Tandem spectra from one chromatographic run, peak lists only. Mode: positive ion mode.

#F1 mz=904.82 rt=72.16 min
|MZ|Relative intensity|
|---|---|
|603.7149|31|
|604.6765|100|
|605.5821|96|
|632.6597|4|
|633.6713|6|
|887.0479|4|
|887.9187|34|

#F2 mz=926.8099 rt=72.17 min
|MZ|Relative intensity|
|---|---|
|287.2486|9|
|577.6190|9|
|579.6605|7|
|603.6820|8|
|605.6726|100|
|625.6465|27|
|627.6283|24|
|653.6606|7|
|909.9142|63|

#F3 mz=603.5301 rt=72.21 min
|MZ|Relative intensity|
|---|---|
|93.0692|8|
|95.0849|37|
|97.1005|21|
|107.0850|8|
|109.1006|26|
|111.1162|11|
|121.1006|28|
|123.1163|13|
|135.1163|30|
|149.1319|16|
|163.1475|6|
|247.2411|16|
|265.2514|32|
|603.5319|100|

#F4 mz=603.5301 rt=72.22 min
|MZ|Relative intensity|
|---|---|
|135.1221|10|
|149.1436|8|
|151.1398|4|
|163.1495|5|
|247.2691|24|
|265.2422|100|
|321.3031|21|
|339.3227|38|
|367.2958|4|
|529.5063|19|
|547.5563|5|
|585.6021|7|

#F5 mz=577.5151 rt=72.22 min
|MZ|Relative intensity|
|---|---|
|95.0849|34|
|97.1005|17|
|109.1007|24|
|111.1162|7|
|121.1006|14|
|123.1163|13|
|135.1164|15|
|137.1320|7|
|149.1319|8|
|151.1475|4|
|239.2361|11|
|247.2411|8|
|265.2515|16|
|577.5164|100|

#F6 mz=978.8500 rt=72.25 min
|MZ|Relative intensity|
|---|---|
|605.5991|7|
|608.7354|8|
|609.7421|11|
|623.5754|8|
|629.6133|7|
|631.6356|29|
|651.5757|17|
|655.6551|11|
|657.6532|9|
|659.6647|78|
|677.6050|10|
|679.6135|21|
|943.9290|6|
|961.8970|100|

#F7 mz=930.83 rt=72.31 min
|MZ|Relative intensity|
|---|---|
|601.5952|6|
|602.6052|13|
|603.5809|20|
|604.5815|27|
|605.5678|26|
|629.6155|21|
|630.6321|54|
|631.5903|62|
|632.5921|13|
|633.6063|13|
|657.6534|6|
|895.8815|13|
|912.8942|15|
|913.8705|100|

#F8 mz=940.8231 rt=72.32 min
|MZ|Relative intensity|
|---|---|
|591.6337|17|
|603.6583|7|
|617.6614|29|
|619.6395|26|
|627.6456|15|
|639.6403|86|
|641.6595|63|
|647.6898|44|
|649.8123|13|
|653.6422|9|
|667.6724|9|
|906.0516|7|
|923.3151|18|
|923.9728|100|

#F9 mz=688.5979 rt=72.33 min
|MZ|Relative intensity|
|---|---|
|369.3943|19|
|506.6049|11|
|520.6206|10|
|548.7563|12|
|562.7128|10|
|590.8239|9|
|604.7169|9|
|618.8068|10|
|631.9199|10|
|632.8885|12|
|658.9164|11|
|669.8480|25|
|670.8292|100|
|671.7314|13|

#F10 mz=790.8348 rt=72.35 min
|MZ|Relative intensity|
|---|---|
|605.6474|18|
|737.8846|12|
|755.8934|100|
|772.9573|8|
|773.9290|26|

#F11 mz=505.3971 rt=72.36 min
|MZ|Relative intensity|
|---|---|
|137.1714|5|
|193.2074|6|
|283.1190|5|
|309.3513|6|
|351.4030|6|
|365.4446|5|
|403.6585|8|
|411.3655|5|
|421.4825|8|
|447.3121|8|
|449.2791|17|
|487.4832|100|
|488.3965|21|
|489.4907|5|

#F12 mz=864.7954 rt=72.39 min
|MZ|Relative intensity|
|---|---|
|537.5272|14|
|551.5377|31|
|563.5761|26|
|565.5328|85|
|577.5430|67|
|579.5582|11|
|591.5749|100|
|593.5821|8|
|605.5684|22|
|619.6071|8|
|847.8673|15|

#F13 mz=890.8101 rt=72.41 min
|MZ|Relative intensity|
|---|---|
|563.5615|14|
|577.5978|51|
|589.6776|9|
|591.5839|100|
|603.6145|25|
|605.6039|13|
|617.6231|34|
|619.5856|7|
|631.6197|7|
|873.8340|23|

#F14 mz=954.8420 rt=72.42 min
|MZ|Relative intensity|
|---|---|
|603.6584|30|
|605.6431|7|
|627.6470|11|
|629.6435|9|
|631.6732|9|
|653.6863|6|
|655.6514|57|
|657.6576|4|
|681.6979|5|
|919.9373|13|
|937.9033|100|

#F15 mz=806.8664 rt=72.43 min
|MZ|Relative intensity|
|---|---|
|535.5222|5|
|549.5253|4|
|608.7992|7|
|731.9187|10|
|753.9573|27|
|771.8275|91|
|788.3676|5|
|789.1018|41|
|789.9145|100|

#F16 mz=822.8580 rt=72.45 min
|MZ|Relative intensity|
|---|---|
|521.4694|10|
|523.5584|86|
|535.4990|12|
|549.5475|100|
|551.5945|95|
|577.6732|60|
|739.8815|13|
|758.0206|44|
|769.9127|21|
|771.9674|10|
|774.0017|11|
|787.8257|17|
|804.9510|57|
|805.8425|15|

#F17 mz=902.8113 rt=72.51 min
|MZ|Relative intensity|
|---|---|
|551.5614|11|
|575.5792|7|
|577.6014|12|
|579.6135|29|
|601.6077|27|
|603.5936|100|
|605.6061|25|
|629.6122|27|
|631.6283|12|
|867.8967|10|
|885.8546|46|

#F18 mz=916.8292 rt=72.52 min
|MZ|Relative intensity|
|---|---|
|577.5988|6|
|589.6085|15|
|591.6342|7|
|603.6369|56|
|615.6686|5|
|617.6518|100|
|631.6645|17|
|643.6291|8|
|645.6630|8|
|899.9214|37|

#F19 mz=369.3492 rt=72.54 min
|MZ|Relative intensity|
|---|---|
|95.0848|4|
|109.1006|6|
|135.1162|9|
|147.1161|13|
|149.1317|5|
|161.1317|13|
|175.1472|5|
|189.1631|4|
|203.1785|4|
|215.1783|5|
|243.2095|6|
|259.2407|5|
|287.2718|4|
|369.3500|100|

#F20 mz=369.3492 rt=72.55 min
|MZ|Relative intensity|
|---|---|
|135.1168|53|
|147.1199|44|
|161.1487|54|
|175.1606|30|
|189.2032|48|
|203.2008|52|
|215.1868|36|
|229.2189|32|
|233.2563|61|
|243.2238|100|
|257.2363|57|
|259.2519|55|
|273.2696|35|
|287.2806|59|

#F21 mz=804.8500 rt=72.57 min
|MZ|Relative intensity|
|---|---|
|184.0762|5|
|269.1998|5|
|311.3765|5|
|325.3358|6|
|339.2748|5|
|353.4326|8|
|367.3013|7|
|381.4209|5|
|493.4702|5|
|751.8643|4|
|769.8958|34|
|785.6874|5|
|786.9903|41|
|787.8766|100|

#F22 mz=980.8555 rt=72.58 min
|MZ|Relative intensity|
|---|---|
|577.5356|5|
|603.5385|5|
|629.5776|6|
|631.5811|16|
|653.5698|16|
|655.5867|7|
|679.5777|6|
|681.5870|23|
|707.6163|7|
|945.8343|6|
|963.8516|100|

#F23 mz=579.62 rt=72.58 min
|MZ|Relative intensity|
|---|---|
|254.2835|6|
|268.2991|6|
|282.3147|9|
|296.3302|9|
|310.3461|5|
|324.3616|8|
|352.3927|3|
|548.6108|3|
|560.6110|3|
|562.6271|8|
|579.6247|100|

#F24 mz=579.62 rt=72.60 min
|MZ|Relative intensity|
|---|---|
|562.7356|100|

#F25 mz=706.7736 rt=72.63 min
|MZ|Relative intensity|
|---|---|
|184.0964|4|
|328.2122|5|
|356.3939|7|
|688.8098|22|
|689.7699|100|

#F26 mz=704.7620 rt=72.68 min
|MZ|Relative intensity|
|---|---|
|184.1037|7|
|284.2866|39|
|326.3405|5|
|340.3608|48|
|380.3173|10|
|668.7113|4|
|669.7471|13|
|686.8157|43|
|687.7881|100|

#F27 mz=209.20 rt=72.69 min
|MZ|Relative intensity|
|---|---|
|100.1114|25|
|139.1224|9|
|149.0226|4|
|153.1379|2|
|166.1585|1|
|182.1895|13|
|209.2001|100|

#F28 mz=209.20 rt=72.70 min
|MZ|Relative intensity|
|---|---|
|149.0442|100|
|167.0489|56|
|191.0699|75|

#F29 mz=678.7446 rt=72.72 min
|MZ|Relative intensity|
|---|---|
|300.2679|19|
|323.3466|68|
|324.3171|10|
|328.3561|15|
|338.3920|32|
|354.3909|10|
|356.3958|49|
|524.5624|17|
|590.6738|40|
|591.7130|14|
|632.8763|10|
|660.7621|55|
|661.6589|100|
|662.4135|12|

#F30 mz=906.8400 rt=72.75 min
|MZ|Relative intensity|
|---|---|
|95.0849|28|
|97.1005|15|
|109.1006|20|
|265.2515|17|
|266.2549|14|
|577.5162|14|
|578.5202|39|
|579.5240|39|
|604.5363|34|
|605.5432|56|
|606.5513|87|
|607.5551|100|
|632.5668|24|
|633.5714|36|

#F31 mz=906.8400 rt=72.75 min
|MZ|Relative intensity|
|---|---|
|577.5671|16|
|578.5681|38|
|579.5554|36|
|603.6467|11|
|604.6792|37|
|605.6833|67|
|606.6580|100|
|607.5587|92|
|631.6707|6|
|632.6334|21|
|633.6152|30|
|634.6113|6|
|661.6376|8|
|889.8801|38|

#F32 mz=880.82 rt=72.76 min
|MZ|Relative intensity|
|---|---|
|551.6105|9|
|552.5894|14|
|553.5809|14|
|577.6683|21|
|578.6714|74|
|579.6443|100|
|580.6146|72|
|581.5820|77|
|605.7840|20|
|606.7013|68|
|607.6225|85|
|635.6884|5|
|863.9181|20|

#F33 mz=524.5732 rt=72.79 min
|MZ|Relative intensity|
|---|---|
|282.2927|100|
|286.3334|10|
|300.3334|8|
|352.4184|5|
|436.4973|58|

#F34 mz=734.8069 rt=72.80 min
|MZ|Relative intensity|
|---|---|
|184.0616|5|
|370.3870|4|
|536.6714|7|
|716.0771|5|
|717.7068|100|

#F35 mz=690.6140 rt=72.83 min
|MZ|Relative intensity|
|---|---|
|369.4469|100|
|672.8394|8|
|673.7192|20|

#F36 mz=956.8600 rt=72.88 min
|MZ|Relative intensity|
|---|---|
|577.5796|9|
|601.6135|15|
|603.6129|29|
|605.6176|5|
|629.6379|48|
|631.6683|34|
|655.6970|7|
|657.6896|97|
|659.6849|20|
|683.6794|11|
|685.6946|10|
|687.7306|5|
|921.9670|13|
|939.9250|100|

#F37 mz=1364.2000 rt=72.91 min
|MZ|Relative intensity|
|---|---|
|709.6909|19|
|725.7899|34|
|736.7626|43|
|737.7850|50|
|739.7695|27|
|753.8317|34|
|764.8497|48|
|781.9543|52|
|1070.0186|18|
|1320.2604|31|
|1328.3047|21|
|1346.4340|100|
|1347.4332|23|
|1355.8420|23|

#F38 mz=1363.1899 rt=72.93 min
|MZ|Relative intensity|
|---|---|
|708.7432|16|
|709.7365|25|
|736.7371|66|
|737.8358|45|
|738.8320|22|
|764.7560|12|
|780.7433|14|
|781.8580|20|
|1264.5146|15|
|1300.3992|11|
|1303.4911|14|
|1304.6951|20|
|1344.5875|35|
|1345.3641|100|

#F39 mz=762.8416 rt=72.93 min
|MZ|Relative intensity|
|---|---|
|184.0729|1|
|296.3307|1|
|492.5494|1|
|506.5642|13|
|507.5673|4|
|510.5598|1|
|534.5957|6|
|535.5991|2|
|538.5901|1|
|744.8309|5|
|745.8344|3|
|762.8409|100|

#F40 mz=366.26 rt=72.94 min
|MZ|Relative intensity|
|---|---|
|109.1152|29|
|137.9357|32|
|176.1127|28|
|197.0592|85|
|225.2035|35|
|230.1872|30|
|259.7739|33|
|321.2959|36|
|366.2640|100|

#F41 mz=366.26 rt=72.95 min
|MZ|Relative intensity|
|---|---|
|95.1229|11|
|106.0714|13|
|226.2698|14|
|279.3115|11|
|282.3154|9|
|306.2812|17|
|308.9968|100|
|309.7047|14|
|311.1087|9|
|324.2196|22|
|340.2874|21|
|348.3204|91|
|349.2751|83|
|351.3193|11|

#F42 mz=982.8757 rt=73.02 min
|MZ|Relative intensity|
|---|---|
|577.5974|5|
|603.6131|15|
|627.6332|6|
|631.6522|13|
|655.6641|16|
|657.6690|5|
|659.6710|4|
|681.6402|5|
|683.6951|42|
|685.6904|4|
|709.7177|6|
|947.9317|12|
|965.9315|100|

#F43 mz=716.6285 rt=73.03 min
|MZ|Relative intensity|
|---|---|
|369.3719|100|
|505.6111|4|
|520.6977|4|
|575.7579|4|
|632.8063|5|
|697.9377|13|
|698.9081|34|
|699.7598|13|

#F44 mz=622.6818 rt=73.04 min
|MZ|Relative intensity|
|---|---|
|282.3146|3|
|296.3301|15|
|300.3250|4|
|310.3458|14|
|324.3614|6|
|338.3768|8|
|352.3925|15|
|353.3958|2|
|356.3874|3|
|366.4081|12|
|576.6420|12|
|604.6733|18|
|605.6771|6|
|622.6835|100|

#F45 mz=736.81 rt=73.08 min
|MZ|Relative intensity|
|---|---|
|718.7726|19|
|719.8336|100|

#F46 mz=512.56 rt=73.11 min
|MZ|Relative intensity|
|---|---|
|356.3869|20|
|357.3902|93|
|358.3933|100|

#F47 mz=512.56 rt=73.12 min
|MZ|Relative intensity|
|---|---|
|356.5321|24|
|357.4959|100|
|358.4020|100|

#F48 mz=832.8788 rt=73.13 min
|MZ|Relative intensity|
|---|---|
|184.0445|10|
|758.9444|6|
|779.9599|12|
|797.1115|6|
|797.9525|100|
|814.9946|14|
|815.9696|23|

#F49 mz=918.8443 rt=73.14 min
|MZ|Relative intensity|
|---|---|
|563.5378|16|
|577.5690|20|
|591.6062|59|
|603.6302|15|
|605.6057|76|
|617.6245|60|
|619.6210|100|
|631.6217|16|
|633.6669|25|
|645.6467|39|
|647.6473|12|
|659.7269|16|
|901.2379|5|
|901.9376|35|

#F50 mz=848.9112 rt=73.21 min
|MZ|Relative intensity|
|---|---|
|549.4972|33|
|551.6391|12|
|563.6069|4|
|575.6123|23|
|577.5621|27|
|603.7094|6|
|773.9674|7|
|796.0368|16|
|813.3915|6|
|814.0038|60|
|831.0229|44|
|831.9456|100|

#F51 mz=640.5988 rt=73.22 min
|MZ|Relative intensity|
|---|---|
|267.2461|15|
|340.1176|14|
|369.3988|38|
|400.4917|22|
|401.4568|32|
|402.4597|34|
|550.6716|11|
|584.5753|13|
|613.6307|11|
|621.8135|20|
|622.7457|100|
|623.7320|54|
|624.5638|14|
|631.3123|11|

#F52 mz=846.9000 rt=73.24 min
|MZ|Relative intensity|
|---|---|
|184.0406|8|
|547.5877|7|
|549.6675|6|
|564.6478|9|
|575.6661|15|
|589.5696|5|
|590.5822|15|
|661.7371|13|
|793.9113|6|
|810.9521|7|
|811.9151|48|
|828.2920|6|
|828.9786|51|
|829.9126|100|

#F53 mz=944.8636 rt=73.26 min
|MZ|Relative intensity|
|---|---|
|589.5934|21|
|617.6307|55|
|619.5969|17|
|631.6249|32|
|643.6231|50|
|645.6559|88|
|647.7424|19|
|659.6705|45|
|671.6906|18|
|673.7000|22|
|687.6924|18|
|909.9566|16|
|927.2477|24|
|927.9990|100|

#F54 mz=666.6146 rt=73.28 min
|MZ|Relative intensity|
|---|---|
|369.4131|100|
|576.7918|4|
|649.8068|6|

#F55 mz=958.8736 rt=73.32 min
|MZ|Relative intensity|
|---|---|
|575.5756|5|
|577.5939|5|
|603.6310|45|
|631.6653|77|
|659.6873|100|
|685.7192|5|
|687.7037|33|
|941.9669|37|

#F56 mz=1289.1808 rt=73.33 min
|MZ|Relative intensity|
|---|---|
|638.4822|15|
|652.6847|35|
|653.6469|10|
|678.7820|19|
|680.5425|54|
|681.5591|8|
|904.9965|8|
|1177.2859|8|
|1229.0503|9|
|1230.4862|13|
|1231.3300|9|
|1253.3230|11|
|1271.2493|100|
|1272.3092|10|

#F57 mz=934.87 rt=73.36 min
|MZ|Relative intensity|
|---|---|
|578.5871|53|
|579.5728|49|
|605.6930|59|
|606.6487|100|
|607.6013|100|
|632.6965|31|
|633.6815|58|
|634.6703|72|
|635.6404|81|
|660.7249|49|
|661.6859|63|
|688.7401|22|
|689.7130|36|
|917.9613|64|

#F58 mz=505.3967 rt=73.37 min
|MZ|Relative intensity|
|---|---|
|139.1264|65|
|151.1895|50|
|193.1809|69|
|211.1820|58|
|235.2256|84|
|283.1395|52|
|291.0912|48|
|296.2263|45|
|411.3168|45|
|423.5182|54|
|434.4490|57|
|469.4024|100|
|488.4758|96|
|497.5386|77|

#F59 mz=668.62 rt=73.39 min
|MZ|Relative intensity|
|---|---|
|339.9475|5|
|354.3829|5|
|369.3667|55|
|370.4118|100|
|397.2944|8|
|521.6226|8|
|522.7527|9|
|570.5843|7|
|578.8483|13|
|580.7314|6|
|650.0716|7|
|650.7191|37|
|651.7500|50|
|652.5340|24|

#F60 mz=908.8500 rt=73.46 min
|MZ|Relative intensity|
|---|---|
|552.5547|6|
|578.6082|14|
|579.5939|26|
|580.5803|17|
|581.5828|16|
|605.6854|23|
|606.6655|81|
|607.6108|100|
|608.5953|34|
|609.6131|36|
|633.6540|7|
|634.6898|25|
|635.6576|39|
|891.9209|15|

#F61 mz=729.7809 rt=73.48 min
|MZ|Relative intensity|
|---|---|
|407.4723|10|
|421.4077|10|
|449.4515|9|
|463.5526|10|
|477.5759|10|
|533.5742|10|
|547.5931|11|
|561.5957|10|
|617.7377|10|
|631.7477|11|
|645.8210|13|
|659.7160|12|
|673.7772|11|
|711.7751|100|

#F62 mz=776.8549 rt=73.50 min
|MZ|Relative intensity|
|---|---|
|758.6487|14|
|759.7859|100|

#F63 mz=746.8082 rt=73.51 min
|MZ|Relative intensity|
|---|---|
|184.0519|17|
|605.6119|22|
|710.8574|5|
|711.9309|19|
|728.7774|55|
|729.8248|100|

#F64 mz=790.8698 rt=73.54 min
|MZ|Relative intensity|
|---|---|
|296.3303|1|
|506.5638|1|
|520.5802|1|
|534.5957|15|
|535.5988|5|
|538.5903|1|
|562.6268|1|
|772.8618|4|
|773.8657|3|
|790.8712|100|

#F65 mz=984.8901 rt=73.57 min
|MZ|Relative intensity|
|---|---|
|601.5892|13|
|605.6375|14|
|629.6427|22|
|633.6386|9|
|657.6756|18|
|659.6733|10|
|683.7000|23|
|685.7020|46|
|687.7219|27|
|711.7547|15|
|713.7335|9|
|949.9607|17|
|967.3880|10|
|968.0228|100|

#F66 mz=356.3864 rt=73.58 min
|MZ|Relative intensity|
|---|---|
|339.4221|100|

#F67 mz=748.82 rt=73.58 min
|MZ|Relative intensity|
|---|---|
|97.1006|6|
|111.1164|5|
|123.1158|4|
|184.0726|100|
|272.2927|8|
|282.3137|12|
|300.3256|14|
|328.3554|8|
|338.3760|6|
|356.3875|57|
|748.8260|76|

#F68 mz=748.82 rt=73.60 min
|MZ|Relative intensity|
|---|---|
|184.1164|7|
|356.4019|18|
|364.2979|7|
|426.5125|7|
|713.8856|5|
|731.0133|34|
|731.8548|100|

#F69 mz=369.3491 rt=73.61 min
|MZ|Relative intensity|
|---|---|
|95.0848|4|
|109.1006|6|
|135.1163|9|
|147.1162|14|
|149.1318|6|
|161.1317|13|
|175.1472|5|
|189.1630|5|
|215.1785|5|
|233.2253|4|
|243.2097|6|
|257.2250|5|
|259.2408|5|
|369.3501|100|

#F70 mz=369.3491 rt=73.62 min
|MZ|Relative intensity|
|---|---|
|135.1031|50|
|147.1342|46|
|149.1446|30|
|161.1534|55|
|175.1674|38|
|189.1644|48|
|203.1771|52|
|215.1983|38|
|233.2470|69|
|243.2419|100|
|257.2446|50|
|259.2507|49|
|273.2693|36|
|287.2835|59|

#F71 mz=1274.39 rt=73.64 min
|MZ|Relative intensity|
|---|---|
|637.0873|65|
|637.9248|100|
|638.7535|39|

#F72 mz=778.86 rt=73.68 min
|MZ|Relative intensity|
|---|---|
|356.3586|5|
|743.8342|4|
|761.6772|100|

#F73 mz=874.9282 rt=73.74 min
|MZ|Relative intensity|
|---|---|
|575.5776|8|
|577.6899|4|
|601.6002|6|
|822.0318|11|
|839.9924|100|
|857.1623|15|
|858.0145|28|

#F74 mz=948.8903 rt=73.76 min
|MZ|Relative intensity|
|---|---|
|593.6271|6|
|633.6611|13|
|647.6735|100|
|648.6647|5|
|649.6740|49|
|675.7058|8|
|931.9981|4|

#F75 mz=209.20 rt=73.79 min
|MZ|Relative intensity|
|---|---|
|149.0232|100|
|167.0456|51|
|191.0579|87|

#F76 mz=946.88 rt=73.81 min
|MZ|Relative intensity|
|---|---|
|563.6403|5|
|575.6051|5|
|591.7214|7|
|619.7725|9|
|645.6906|68|
|647.7021|100|
|649.7260|17|
|661.7241|11|
|673.7129|9|
|675.7505|30|
|687.7683|5|
|884.0830|7|
|929.2521|6|
|930.0604|11|

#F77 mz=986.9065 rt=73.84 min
|MZ|Relative intensity|
|---|---|
|577.6407|6|
|603.6549|36|
|631.7100|45|
|659.7402|57|
|687.7575|100|
|713.7725|6|
|715.7776|18|
|970.0251|39|

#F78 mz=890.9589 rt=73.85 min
|MZ|Relative intensity|
|---|---|
|591.7133|19|
|605.7206|4|
|617.5944|6|
|619.7010|4|
|815.9952|4|
|838.0426|23|
|855.9731|61|
|872.3371|4|
|873.1548|36|
|874.0425|100|

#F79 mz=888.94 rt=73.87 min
|MZ|Relative intensity|
|---|---|
|325.3042|5|
|353.3401|5|
|367.4047|4|
|479.5556|4|
|549.6595|4|
|577.7232|5|
|604.8304|6|
|835.9022|7|
|853.0315|5|
|854.0499|53|
|870.0024|4|
|871.0831|56|
|872.0013|100|

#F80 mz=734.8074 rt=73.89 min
|MZ|Relative intensity|
|---|---|
|184.0726|100|
|338.3761|4|
|354.3724|4|
|356.3867|17|
|734.8096|23|

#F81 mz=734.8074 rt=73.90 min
|MZ|Relative intensity|
|---|---|
|184.0334|12|
|356.4215|12|
|688.8638|5|
|716.6621|13|
|717.8237|100|

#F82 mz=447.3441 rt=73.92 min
|MZ|Relative intensity|
|---|---|
|99.1219|19|
|141.1111|81|
|149.1070|6|
|289.0923|100|
|307.2101|31|

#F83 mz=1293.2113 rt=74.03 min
|MZ|Relative intensity|
|---|---|
|652.5417|19|
|666.5611|100|
|667.6149|14|
|692.8096|13|
|694.7340|29|
|710.9396|12|
|1039.8950|24|
|1041.9518|47|
|1059.9507|15|
|1233.2460|13|
|1247.5848|24|
|1274.6245|30|
|1275.4359|84|
|1276.4165|11|

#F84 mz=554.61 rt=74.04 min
|MZ|Relative intensity|
|---|---|
|283.3185|3|
|296.3297|2|
|297.3330|3|
|356.3874|11|
|357.3904|42|
|358.3935|34|
|535.5970|5|
|554.6126|100|

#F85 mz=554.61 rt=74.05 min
|MZ|Relative intensity|
|---|---|
|358.4053|100|

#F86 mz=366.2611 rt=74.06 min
|MZ|Relative intensity|
|---|---|
|267.2732|15|
|307.3829|17|
|308.1438|29|
|309.0810|100|
|310.3174|19|
|311.1476|27|
|321.3832|12|
|322.3787|19|
|324.3794|19|
|334.3566|12|
|339.2600|11|
|340.1879|31|
|348.3334|67|
|349.3522|43|

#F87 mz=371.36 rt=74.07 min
|MZ|Relative intensity|
|---|---|
|136.1166|46|
|204.1847|59|
|205.1782|49|
|216.1913|44|
|217.2123|45|
|234.2567|60|
|244.2364|100|
|245.2204|81|
|258.2486|52|
|260.2913|62|
|274.2459|45|
|275.3449|44|
|288.3294|46|
|289.2651|63|

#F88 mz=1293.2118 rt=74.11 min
|MZ|Relative intensity|
|---|---|
|666.7381|50|
|667.7884|29|
|692.7327|35|
|694.8421|81|
|1041.4420|35|
|1042.9312|100|
|1043.9185|37|
|1060.1718|27|
|1060.9734|27|
|1061.8868|19|
|1235.5563|32|
|1259.5065|31|
|1277.4003|68|
|1278.4001|66|

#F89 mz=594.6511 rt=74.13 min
|MZ|Relative intensity|
|---|---|
|282.3196|10|
|300.3510|100|
|310.3674|8|
|339.4127|4|
|356.4187|25|
|436.5191|10|

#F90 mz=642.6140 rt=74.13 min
|MZ|Relative intensity|
|---|---|
|95.0846|100|
|112.1300|72|
|207.7563|87|
|221.0614|67|
|222.7678|75|
|271.0891|80|
|300.8982|66|
|311.3074|67|
|501.5717|84|
|545.5838|70|
|552.7788|84|

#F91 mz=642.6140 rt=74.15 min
|MZ|Relative intensity|
|---|---|
|222.2589|8|
|369.3290|11|
|376.1353|7|
|390.2109|9|
|446.4710|7|
|454.4120|7|
|474.2404|7|
|530.4426|45|
|531.4326|9|
|582.5643|21|
|606.7322|23|
|607.6601|13|
|624.6158|51|
|625.3946|100|

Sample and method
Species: Homo sapiens
Acquired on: LTQ Orbitrap Velos
This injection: extract: MPLEx chloroform phase (lipids); treatment: icMERS-CoV infection; material: primary human microvascular endothelial cells; time: 0 h; method: lipidomics, positive mode, HSS T3 column, LTQ Orbitrap Velos
Study: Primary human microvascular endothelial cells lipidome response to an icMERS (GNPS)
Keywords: omics, lipidomics, MERS-CoV
